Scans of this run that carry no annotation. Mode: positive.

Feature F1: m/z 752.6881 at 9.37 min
strong (>30%): 752.6783
medium (5-30%): 88.0834 88.1134 750.2142
weak (<5%): 164.0783 369.3487

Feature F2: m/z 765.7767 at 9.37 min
strong (>30%): 88.1133 578.4962 580.5328 660.6634 765.7767
medium (5-30%): 102.1276 103.1314 292.2988 466.3787 466.3957 467.4058 470.4154 509.3588 550.4684 577.5195 604.5200 678.6600 748.6295

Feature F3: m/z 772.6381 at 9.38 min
strong (>30%): 549.4856 772.6363
medium (5-30%): 184.0719 499.3673 501.3783 501.3956 707.4592 723.5755 754.5463
weak (<5%): 161.1314 163.0847 295.0965 297.2726 297.2886 501.4176 516.3921 527.4135 707.4390

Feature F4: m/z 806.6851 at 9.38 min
strong (>30%): 184.0718 495.4373 575.5000 806.6879
medium (5-30%): 88.1130 415.2608 523.4745 547.4725 549.4699 549.4907 551.5022 577.5129 623.4890 721.4492 747.4761 747.4982 771.6393 789.6553

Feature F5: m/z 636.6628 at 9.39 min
strong (>30%): 618.6512 636.6611
medium (5-30%): 268.2988 286.3105 368.3883
weak (<5%): 601.5126 619.6042

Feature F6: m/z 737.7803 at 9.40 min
strong (>30%): 464.3808 578.5206
medium (5-30%): 437.3650 438.3635 463.3752 466.3944 550.4901 577.5171 720.5891 737.7792
weak (<5%): 102.1285 492.4091 579.5327 619.4987 702.5872

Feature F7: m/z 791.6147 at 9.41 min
strong (>30%): 791.6125
medium (5-30%): 184.0715 401.1910 757.5904 773.5490
weak (<5%): 342.3028 487.3891 492.4184 493.4179 494.4221 495.4302 605.5353 606.5605 686.6017 709.5859 731.5698 757.5527 767.6312

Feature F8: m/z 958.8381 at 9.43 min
strong (>30%): 958.8401
medium (5-30%): 88.1126
weak (<5%): 430.3710 577.5076 623.4983 639.4859 647.4924 647.5248 839.6191 851.4998 898.7040 941.7037 941.7480 955.7598

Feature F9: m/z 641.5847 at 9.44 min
strong (>30%): 310.2798 369.3474 624.5969
medium (5-30%): 309.2774 581.1403 641.5912
weak (<5%): 159.1169 503.2424 623.5420

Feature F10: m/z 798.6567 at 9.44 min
strong (>30%): 391.2828 575.4988 798.6535
medium (5-30%): 149.0233 167.0342 279.1598 501.3926 525.3920
weak (<5%): 161.1330 261.1458 499.3773 527.4050

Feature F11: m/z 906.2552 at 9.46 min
strong (>30%): 906.2603
medium (5-30%): 355.0674 429.0925
weak (<5%): 59.0630 221.0844 267.0011 281.0535 295.1073 326.9587 341.0249 429.0741 578.5201 603.5374 606.4713 632.5032 870.7757 888.8157 889.2407

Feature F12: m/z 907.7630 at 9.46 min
strong (>30%): 184.0714 355.0643 430.0692 463.3662 578.5062 608.5027 806.5771 820.6001 847.5790 863.4945 863.5505 872.7760 890.5678 890.6806 890.7186
medium (5-30%): 473.3230 604.5169 607.5023

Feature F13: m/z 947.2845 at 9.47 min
strong (>30%): 102.1296 947.2850
medium (5-30%): 88.1165
weak (<5%): 59.0618

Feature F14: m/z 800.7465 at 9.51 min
strong (>30%): 782.7368 800.7387
medium (5-30%): 149.0236 184.0750 264.2666 391.2788 392.2931 479.4047 500.4904 502.4963 503.4025 505.4279 518.5015 520.5009 529.4138 544.4929 547.4674 782.5803

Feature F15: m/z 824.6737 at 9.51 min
strong (>30%): 824.6660
medium (5-30%): 184.0731 264.2641 520.5070 525.3918 551.4141 601.5183
weak (<5%): 161.1374 467.3806 501.3906 520.5239 527.3887 527.4185 537.4846 601.4788 603.5336 764.5350 764.5714

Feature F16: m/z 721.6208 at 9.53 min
strong (>30%): 721.6237
medium (5-30%): 59.0627 580.5366
weak (<5%): 184.0744 313.1407 331.1787 451.2143 451.2238

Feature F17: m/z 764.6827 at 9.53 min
strong (>30%): 493.4239 521.4567 547.4694
medium (5-30%): 102.1278 465.3944 467.4095 519.4370 549.4878 575.4980 579.5283
weak (<5%): 507.4359 579.5593 729.6358

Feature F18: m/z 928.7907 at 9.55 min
strong (>30%): 928.7794
medium (5-30%): 88.1131 538.4021 573.4855 615.4770 817.5102 846.6481 849.5258 863.5820 911.7337
weak (<5%): 593.2725 611.2926 625.5080 831.5059 835.5240 868.5600 893.6161 893.6422

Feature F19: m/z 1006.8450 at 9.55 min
strong (>30%): 1006.8364
medium (5-30%): 88.1130 946.5063 946.6096 946.6951 971.5910 971.8567
weak (<5%): 88.1246 599.4973 845.6783 919.7518 988.8765

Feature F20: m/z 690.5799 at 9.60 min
strong (>30%): 690.5807
medium (5-30%): 141.0690 191.1005 191.1818 369.3466 575.4952 655.6174 673.4904 673.5512
weak (<5%): 135.1167 149.1384 153.0861 163.1461 203.1576 247.2364 261.2183 370.3586 673.5246

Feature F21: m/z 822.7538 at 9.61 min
strong (>30%): 88.1145 102.1290 184.0742 523.4694 549.4026 549.4674 563.4966 575.5154 577.4975 591.5380 675.6477 735.5686 805.6281 805.6764 805.7565 805.7899 820.0126
medium (5-30%): 520.4346

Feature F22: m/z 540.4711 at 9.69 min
strong (>30%): 239.1832 327.2044 403.3289
medium (5-30%): 81.0706 143.0886 198.1369

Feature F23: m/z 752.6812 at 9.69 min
strong (>30%): 752.6750
medium (5-30%): 88.1135 453.3951 467.4081 479.4061 481.4231 493.4214 507.4397 521.4562 535.4673 563.5004 577.5131
weak (<5%): 465.3957 495.4380 509.4508 523.4617 537.4866 549.4891

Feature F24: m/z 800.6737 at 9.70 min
strong (>30%): 577.5162 800.6689
medium (5-30%): 501.3945 527.4062
weak (<5%): 149.0223 161.1314 184.0737 391.2887 392.2839 393.2849

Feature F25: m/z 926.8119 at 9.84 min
strong (>30%): 926.8055
medium (5-30%): 102.1280
weak (<5%): 60.0805 88.1143 184.0751 549.4922 573.5092 575.4951 577.5003 577.5236 597.4672 597.5103 599.5129 601.5153 620.4855 792.7004 909.6890 909.7650

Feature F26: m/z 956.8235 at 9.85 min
strong (>30%): 956.8206
medium (5-30%): 88.1140 874.6630 874.6926
weak (<5%): 337.2769 549.4773 603.5281 610.5032 797.6605 798.6632 798.6898 898.6782 924.7556 939.7365 939.7749

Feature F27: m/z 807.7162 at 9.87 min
strong (>30%): 807.7131
medium (5-30%): 59.0629 493.4189 519.4401 521.4569 547.4705 549.4836 575.5062
weak (<5%): 184.0711 495.4303 495.4496 507.4449 546.4689 579.5189 579.5291 603.5444 606.5430 805.1049

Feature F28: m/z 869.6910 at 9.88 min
strong (>30%): 571.4708 572.4744 573.4860 574.4890 597.4856 598.4898 852.7141
medium (5-30%): 261.2208 548.4742 569.4549 570.4607 575.5007 576.5048 595.4691 596.4742 599.5004 600.5043 834.7014

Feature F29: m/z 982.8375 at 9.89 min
strong (>30%): 982.8369
medium (5-30%): 88.1130 429.3716 824.6672 900.7103 965.7410
weak (<5%): 291.2286 487.4094 657.5043 848.6747 897.7098 897.7225 924.6911 947.6896 950.7800 964.7178 964.7446 965.8276

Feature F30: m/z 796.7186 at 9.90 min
strong (>30%): 796.7209
medium (5-30%): 184.0746 496.4338 498.4474 521.4539 522.4407 523.4583 549.4756 550.4837 579.5226
weak (<5%): 497.4509 499.4463 524.4590 524.4827 525.4692 548.4730 551.4824 779.7302

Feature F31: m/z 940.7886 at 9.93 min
strong (>30%): 88.1134 628.5343 629.5300
medium (5-30%): 89.1179 102.1289 547.4695 573.4861 578.5302 599.5000 603.5256 604.5414 605.5484 627.5243 662.4244 823.6788 923.6376 923.7433 923.7785

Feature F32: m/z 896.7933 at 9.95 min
strong (>30%): 574.4882 575.4892 598.4891 599.4941 600.5010 601.5090 879.7309
medium (5-30%): 548.4734 549.4744 573.4855 596.4730 597.4796 602.5225 603.5252 623.4989 624.5037 625.5079 861.7210

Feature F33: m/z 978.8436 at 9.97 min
strong (>30%): 978.8401
medium (5-30%): 102.1287 943.7948
weak (<5%): 88.1135 575.4987 623.5064 824.6395 844.7491 859.6695 961.7838

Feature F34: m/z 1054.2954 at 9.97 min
strong (>30%): 1054.2888
medium (5-30%): 184.0723 185.0766 281.0501 355.0695 503.1035 797.6964
weak (<5%): 200.2408 221.0815 299.0624 341.0279 401.0019 415.0302 429.0912 445.3690 577.1167 638.4904 796.6653

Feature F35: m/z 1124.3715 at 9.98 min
strong (>30%): 88.1140 296.3003 573.4825 918.8875 1124.3643
medium (5-30%): 184.0716 422.4318

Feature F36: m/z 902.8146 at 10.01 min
strong (>30%): 902.8107
medium (5-30%): 88.1138 102.1286
weak (<5%): 74.0980 575.5077 576.5035 577.5150 589.5235 591.5289 599.5062 601.5103 603.5343 815.6227 884.8507 885.6750 885.7089 885.7629 885.8057

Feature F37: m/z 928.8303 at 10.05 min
strong (>30%): 102.1288 928.8262
weak (<5%): 88.1136 603.5232 911.7276

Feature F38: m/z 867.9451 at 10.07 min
strong (>30%): 88.1128 89.1168 578.5159 579.5337 580.5340
medium (5-30%): 197.0766 551.4967 568.5589 578.5360 579.4907 579.5067 594.5072 606.5593 780.5553 850.7184
weak (<5%): 89.1255

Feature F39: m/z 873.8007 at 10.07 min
strong (>30%): 574.4875 575.4935 576.5004 577.5085 578.5115 599.4929 600.4993 601.5072 602.5133 856.7352
medium (5-30%): 572.4736 573.4794 598.4897 603.5270 604.5267 838.7191 855.7328
weak (<5%): 870.9641

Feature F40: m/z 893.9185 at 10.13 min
strong (>30%): 88.1135 89.1165
medium (5-30%): 116.1443 576.3731 576.5044 577.5081 578.5151 579.5188 580.5313 604.5428 605.5380 606.5375 806.5581 828.6564 846.6716 858.7048 876.7347 876.7903

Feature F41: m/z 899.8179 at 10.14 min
strong (>30%): 599.4938 600.4993 601.5103 602.5161 603.5228 604.5262 882.7495
medium (5-30%): 575.4969 576.5018 577.5101 578.5125 597.4863 598.4887 625.5095 626.5137 628.5272 864.7386 881.7460

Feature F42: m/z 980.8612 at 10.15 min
strong (>30%): 102.1288 980.8582
medium (5-30%): 963.7205
weak (<5%): 291.2313

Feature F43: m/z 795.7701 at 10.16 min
strong (>30%): 496.4430 521.4543 522.4586 523.4708 524.4745 549.4868 550.4893 578.5220
medium (5-30%): 495.4397 551.4990 552.5042 577.5184

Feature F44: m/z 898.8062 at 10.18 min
strong (>30%): 575.5001 576.5053 577.5081 599.4954 600.5046 601.5092 625.5078 881.7469
medium (5-30%): 287.2366 550.4900 598.4896 602.5200 603.5234 623.5001 624.5034 626.5178 627.5226 863.7380

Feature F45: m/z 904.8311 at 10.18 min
strong (>30%): 102.1292 904.8271
weak (<5%): 576.5018

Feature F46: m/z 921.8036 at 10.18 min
strong (>30%): 575.5025 576.5060 648.5051 904.7437
medium (5-30%): 311.2390 313.2727 574.4891 599.5016 600.5061 623.5002 624.5021 647.5046
weak (<5%): 312.2411 314.2774 578.5217 621.4880 622.4891 650.5201

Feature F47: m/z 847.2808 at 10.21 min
strong (>30%): 547.4702 549.4848 573.4851 575.5004 601.5170
medium (5-30%): 550.4886 829.7258
weak (<5%): 263.2368 574.4905 576.5062 577.5147

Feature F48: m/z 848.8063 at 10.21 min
strong (>30%): 548.4747 549.4815 550.4896 551.4926 574.4895 575.4943 576.5051 577.5081 603.5245 831.7318
medium (5-30%): 547.4716 573.4863 601.5167 602.5213 813.7202 846.0286
weak (<5%): 263.2369 579.5221

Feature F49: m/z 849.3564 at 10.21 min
strong (>30%): 548.4737 549.4811 550.4891 551.4927 574.4892 575.4949 576.5048 577.5081 603.5238
medium (5-30%): 547.4709 573.4828 602.5206 831.7300
weak (<5%): 552.5009 578.5150 579.5248 601.5146 813.7216

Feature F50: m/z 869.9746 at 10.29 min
strong (>30%): 782.5693
medium (5-30%): 184.0770 553.4943 572.5718 578.5454 580.5238 597.5062 599.5036 599.5312 768.5583 782.5338 811.5759 855.7469
weak (<5%): 250.2476 265.2755 266.2705 598.5934 603.5552

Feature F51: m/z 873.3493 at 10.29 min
strong (>30%): 573.4875 575.5015 577.5179 599.5021
medium (5-30%): 576.5079 600.5083 601.5176 855.7421
weak (<5%): 261.2221 263.2373 574.4929 837.7313 856.7448

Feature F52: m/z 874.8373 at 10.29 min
strong (>30%): 574.4913 575.4984 576.5056 577.5095 578.5212 579.5245 600.5061 601.5097 857.7500
medium (5-30%): 573.4874 599.5027 602.5217 603.5253 839.7388 871.9639
weak (<5%): 261.2212 263.2363 856.7449

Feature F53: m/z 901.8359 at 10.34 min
strong (>30%): 600.5053 601.5115 602.5169 603.5261 604.5315 884.7683
medium (5-30%): 575.5029 576.5068 577.5106 578.5137 579.5229 599.5008 605.5409 606.5439 626.5225 627.5262 628.5300 866.7581

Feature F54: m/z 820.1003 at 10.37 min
strong (>30%): 520.5447 523.4706 551.5129 802.8132
medium (5-30%): 546.4563 551.4963 574.4866 574.6068 802.7909

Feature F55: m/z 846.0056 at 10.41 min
strong (>30%): 758.5710
medium (5-30%): 184.0729 546.5373 546.5835 551.5076 758.6097 827.6845 828.8239
weak (<5%): 546.5654 787.6172

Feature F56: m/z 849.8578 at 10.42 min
strong (>30%): 549.4872 550.4896 551.5019 552.5052 575.5015 576.5049 577.5174 578.5197
medium (5-30%): 603.5331 604.5375 832.7468
weak (<5%): 847.0364

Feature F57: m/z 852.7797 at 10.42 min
strong (>30%): 578.5109 852.7800
medium (5-30%): 550.4896 551.4947 552.4963 553.5046 554.5119 576.5053 577.5088 579.5161 580.5264 581.5284
weak (<5%): 549.4852 555.5128 575.5020 605.5391 607.5490 835.7556

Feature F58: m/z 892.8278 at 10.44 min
strong (>30%): 892.8193
medium (5-30%): 88.1134 577.5142 827.6626 857.7111
weak (<5%): 323.1039 550.4956 551.4990 575.4969 579.5372 601.5284 605.5543 832.7432 845.6685 845.6968 857.6856 875.7437 875.8510

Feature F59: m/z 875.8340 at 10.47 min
strong (>30%): 575.5005 576.5038 577.5153 578.5187 601.5161 602.5195 604.5346 858.7603
medium (5-30%): 263.2375 603.5354 840.7495 872.9750
weak (<5%): 239.2372 264.2411 265.2533 313.2742 339.2898 574.4891

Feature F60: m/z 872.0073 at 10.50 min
strong (>30%): 252.2707 572.5748 574.5869 589.5111 784.5828 854.8308
medium (5-30%): 184.0716 250.2541 573.4786 588.5128 589.5344 591.5375 600.5037 600.5978 601.5121 603.5320 615.5199 854.7521

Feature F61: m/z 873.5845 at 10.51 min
strong (>30%): 575.5022 576.5082 577.5226 601.5158
medium (5-30%): 184.0725 263.2375 313.2731 552.5067 573.4966 574.4877 578.5186 599.4877 599.5164 600.5157 602.5194 606.5657 839.7335 856.7344

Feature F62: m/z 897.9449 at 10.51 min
strong (>30%): 598.5910 600.6036 810.5994
medium (5-30%): 184.0752 250.2502 252.2676 576.5090 578.5237 579.5221 598.4836 599.5033 601.5302 602.5269 616.6410 617.6377 880.7624 880.8309 880.8528

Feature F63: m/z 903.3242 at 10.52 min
strong (>30%): 601.5141 602.5214 603.5259 604.5365 605.5402 885.7802
medium (5-30%): 577.5144 578.5190 579.5253 600.5029 628.5369 629.5384 867.7665
weak (<5%): 576.5087 599.5038 606.5516 607.5557 627.5345

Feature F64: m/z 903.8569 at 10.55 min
strong (>30%): 579.5245 601.5106 602.5181 603.5256 604.5295 605.5394 606.5430 886.7825
medium (5-30%): 577.5138 578.5205 580.5266 600.5072 607.5559 608.5564 628.5338 629.5375 630.5452 868.7694

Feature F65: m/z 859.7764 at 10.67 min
strong (>30%): 577.5190 859.7678
medium (5-30%): 603.5322
weak (<5%): 313.2688 529.4880 562.5281 575.4998 577.5541 605.5442 758.5703 841.7619

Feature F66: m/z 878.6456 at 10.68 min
strong (>30%): 577.5157 578.5198 579.5229 604.5352 605.5392
medium (5-30%): 576.5032 580.5341 603.5310
weak (<5%): 575.5011 581.5383 861.7784

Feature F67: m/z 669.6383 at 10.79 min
strong (>30%): 370.3548 371.3581 372.3617
medium (5-30%): 369.3508

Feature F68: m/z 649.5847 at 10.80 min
strong (>30%): 649.5853
medium (5-30%): 361.3069 369.3488 373.3134
weak (<5%): 81.0718 123.1181 161.1313 215.1793 243.2142 245.2196 307.2642 315.3181 333.2787 371.2900 441.3725 455.3849 537.4530 632.4506

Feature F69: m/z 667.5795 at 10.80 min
strong (>30%): 369.3508 370.3545
weak (<5%): 147.1164 161.1320

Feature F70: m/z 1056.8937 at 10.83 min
strong (>30%): 391.2828
medium (5-30%): 149.0236 279.1593 408.3144 883.7788 1056.8817
weak (<5%): 167.0331 195.0360 261.1485 369.3500 666.6137

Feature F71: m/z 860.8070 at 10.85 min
strong (>30%): 561.5176 563.5322 587.5409 860.7993
medium (5-30%): 537.5123 563.5533 573.4946 575.4985 587.5841 589.5527 601.5159 601.5389 759.5693 800.5768 843.7664 843.7965
weak (<5%): 565.5447 603.5536

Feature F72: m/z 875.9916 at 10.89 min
strong (>30%): 575.5037 576.5051 577.5164 578.5197 601.5194 602.5204
medium (5-30%): 603.5248 604.5371 788.6086 858.7613
weak (<5%): 840.7429

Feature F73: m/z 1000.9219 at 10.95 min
strong (>30%): 1000.9133
medium (5-30%): 88.1135
weak (<5%): 100.1099 102.1287 350.3412 369.3450 689.6378 940.6885

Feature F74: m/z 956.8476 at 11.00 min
strong (>30%): 956.8596
medium (5-30%): 601.5179 633.5792 655.5649 657.5797 659.5938 939.8365
weak (<5%): 575.5063 599.5021 603.5237 605.5484 607.5641 627.5315 629.5539 631.5593 661.6179 683.5953 921.8122

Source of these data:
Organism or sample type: Homo sapiens
Time: visit 4
Material: plasma
Clinical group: metabolic syndrome
Title: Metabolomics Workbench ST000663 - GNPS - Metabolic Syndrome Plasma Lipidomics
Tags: Metabolomics Workbench, ST000663, MS analysis
MassIVE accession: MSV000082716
